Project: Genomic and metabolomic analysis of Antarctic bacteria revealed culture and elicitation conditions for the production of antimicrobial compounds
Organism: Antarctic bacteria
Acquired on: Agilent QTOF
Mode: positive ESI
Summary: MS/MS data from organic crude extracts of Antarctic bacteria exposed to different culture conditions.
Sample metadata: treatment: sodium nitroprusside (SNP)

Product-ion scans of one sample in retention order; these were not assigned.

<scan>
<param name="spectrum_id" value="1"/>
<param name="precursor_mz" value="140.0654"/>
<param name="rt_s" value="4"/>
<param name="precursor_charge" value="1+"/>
<mzs>53.001 80.992 81.057 83.937 96.078 96.925 97.085 98.064 111.982 112.085 113.963 122.940 126.027 140.067</mzs>
<intensities>0.034 0.068 0.032 0.024 0.288 0.031 0.078 0.011 0.018 0.032 0.069 0.012 0.012 1.000</intensities>
</scan>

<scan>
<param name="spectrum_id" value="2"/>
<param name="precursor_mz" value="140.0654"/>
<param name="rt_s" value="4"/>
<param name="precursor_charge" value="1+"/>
<mzs>52.998 55.933 56.938 80.992 81.051 82.063 84.086 94.064 96.078 96.923 97.081 112.917 140.065</mzs>
<intensities>0.126 0.095 0.058 0.308 0.038 0.259 0.435 0.289 1.000 0.187 0.527 0.127 0.421</intensities>
</scan>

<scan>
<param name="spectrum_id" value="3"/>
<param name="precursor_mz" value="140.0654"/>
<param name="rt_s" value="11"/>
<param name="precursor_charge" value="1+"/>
<mzs>52.998 70.955 72.045 80.995 81.052 82.063 93.048 96.077 96.934 96.957 97.080 100.035 100.932 113.022 124.943 140.067</mzs>
<intensities>0.024 0.015 0.017 0.072 0.057 0.017 0.019 0.432 0.021 0.025 0.135 0.031 0.058 0.020 0.014 1.000</intensities>
</scan>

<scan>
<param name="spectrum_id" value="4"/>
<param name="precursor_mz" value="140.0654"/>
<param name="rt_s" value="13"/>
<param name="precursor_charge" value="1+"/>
<mzs>50.994 52.999 58.063 68.047 69.060 72.940 96.079 116.064 140.068</mzs>
<intensities>0.125 0.471 0.233 0.095 0.126 0.119 1.000 0.178 0.279</intensities>
</scan>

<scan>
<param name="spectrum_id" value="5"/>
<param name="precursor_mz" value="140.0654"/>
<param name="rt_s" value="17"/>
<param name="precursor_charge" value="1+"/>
<mzs>52.999 54.004 55.935 70.958 72.082 81.058 82.056 85.932 96.078 97.083 97.968 100.032 113.965 126.024 140.068</mzs>
<intensities>0.098 0.028 0.034 0.021 0.032 0.080 0.033 0.016 0.406 0.028 0.039 0.013 0.014 0.028 1.000</intensities>
</scan>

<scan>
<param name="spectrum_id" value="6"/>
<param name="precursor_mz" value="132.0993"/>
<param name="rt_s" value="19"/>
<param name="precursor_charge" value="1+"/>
<mzs>60.081 77.037 77.940 107.051 132.101</mzs>
<intensities>0.035 0.075 0.009 0.161 1.000</intensities>
</scan>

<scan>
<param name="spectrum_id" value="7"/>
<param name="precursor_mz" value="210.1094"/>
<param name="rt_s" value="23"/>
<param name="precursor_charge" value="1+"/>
<mzs>54.026 55.043 59.035 81.056 83.037 85.049 96.028 110.045 111.048 121.016 121.058 122.045 123.052 123.074 134.039 134.078 142.950 194.100</mzs>
<intensities>0.045 0.127 0.047 0.048 0.239 0.041 0.117 1.000 0.075 0.054 0.056 0.163 0.081 0.035 0.082 0.057 0.074 0.061</intensities>
</scan>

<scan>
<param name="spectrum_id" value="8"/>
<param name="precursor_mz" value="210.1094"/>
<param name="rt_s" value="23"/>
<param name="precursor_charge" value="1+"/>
<mzs>53.025 55.041 59.035 61.016 70.054 80.035 82.052 83.033 94.019 94.048 96.030 104.030 110.046 119.042 122.047 123.050 136.079 138.043</mzs>
<intensities>0.125 0.606 0.168 0.153 0.196 0.167 0.309 0.165 0.115 0.249 0.143 0.105 1.000 0.186 0.110 0.438 0.146 0.175</intensities>
</scan>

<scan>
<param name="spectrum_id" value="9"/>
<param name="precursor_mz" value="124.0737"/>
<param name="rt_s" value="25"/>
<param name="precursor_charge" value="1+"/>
<mzs>51.012 52.015 53.028 54.023 55.043 63.011 70.052 77.027 80.038 81.044 82.026 82.039 83.028 84.032 94.051 106.049 106.071 109.037</mzs>
<intensities>0.064 0.058 0.551 0.072 0.062 0.065 0.041 0.300 1.000 0.118 0.056 0.114 0.130 0.047 0.211 0.057 0.105 0.087</intensities>
</scan>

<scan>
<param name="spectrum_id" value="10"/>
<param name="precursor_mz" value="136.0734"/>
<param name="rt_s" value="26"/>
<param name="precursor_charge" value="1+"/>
<mzs>53.030 65.027 81.035 82.040 82.050 90.027 91.043 92.040 93.047 93.058 94.030 94.054 95.051 108.069 110.024 119.023 122.046 123.057</mzs>
<intensities>0.242 0.120 0.158 0.179 0.107 0.089 0.213 0.121 0.168 0.154 0.110 0.104 0.110 0.250 0.155 0.548 0.130 1.000</intensities>
</scan>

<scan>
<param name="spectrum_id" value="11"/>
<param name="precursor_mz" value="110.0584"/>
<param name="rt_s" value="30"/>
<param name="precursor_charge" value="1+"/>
<mzs>53.034 54.025 54.033 55.021 55.046 56.039 58.019 65.031 67.033 68.007 68.040 80.040 81.048 81.927 82.056 92.038 94.020 94.055</mzs>
<intensities>0.123 0.178 0.150 0.156 0.433 0.263 0.109 0.225 0.912 0.114 0.189 0.413 0.287 0.103 1.000 0.281 0.123 0.095</intensities>
</scan>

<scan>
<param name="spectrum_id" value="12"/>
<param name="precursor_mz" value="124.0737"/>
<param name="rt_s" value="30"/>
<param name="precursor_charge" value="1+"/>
<mzs>53.030 55.045 56.040 67.043 68.039 69.026 70.056 79.044 80.041 81.049 82.054 96.035 96.071 108.033 108.072 109.042 109.064 110.048</mzs>
<intensities>0.545 0.509 0.336 0.141 0.468 0.126 0.798 0.260 0.592 0.656 0.359 0.181 0.184 0.240 0.147 1.000 0.173 0.167</intensities>
</scan>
